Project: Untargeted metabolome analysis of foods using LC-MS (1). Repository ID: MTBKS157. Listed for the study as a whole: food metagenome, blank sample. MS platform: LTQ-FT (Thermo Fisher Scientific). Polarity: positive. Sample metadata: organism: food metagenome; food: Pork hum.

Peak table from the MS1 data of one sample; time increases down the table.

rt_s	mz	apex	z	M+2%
3021	913.507	5.5e4	2	-
3023	953.547	1.0e5	1	20
3023	732.723	5.2e4	3	-
3025	1022.447	1.4e5	2	-
3029	1124.807	5.5e4	-	-
3033	841.448	1.9e5	2	-
3033	1346.750	1.6e5	1	-
3035	1347.551	1.6e5	-	-
3035	1346.548	9.4e4	-	-
3037	943.527	8.6e4	1	21
3038	685.429	1.4e5	1	-
3040	1050.292	7.3e4	2	-
3044	1045.072	1.1e5	2	-
3044	697.049	8.7e4	3	-
3047	959.522	6.4e4	1	14
3059	887.481	8.2e4	2	-
3067	1107.561	1.9e5	1	22
3067	975.517	1.5e5	1	18
3067	1353.635	1.2e5	1	33
3071	575.288	1.4e5	2	-
3071	623.299	1.3e5	2	-
3088	1221.629	6.6e4	1	24
3092	890.457	7.6e4	2	-
3092	914.504	5.1e4	3	-
3102	1337.639	1.8e5	1	33
3102	943.527	1.6e5	1	-
3102	945.506	1.5e5	1	16
3108	1121.576	9.3e4	1	24
3110	801.457	1.3e5	2	-
3110	1127.656	1.1e5	2	-
3110	991.512	9.0e4	1	20
3110	783.454	5.4e4	1	-
3112	752.106	1.5e5	3	-
3112	1105.582	8.2e4	1	21
3112	1119.561	6.3e4	1	-
3120	885.899	1.0e5	2	-
3130	1107.561	9.1e4	1	23
3132	1354.136	1.8e5	2	-
3140	974.919	5.2e4	1	-
3144	1307.630	7.0e4	1	28
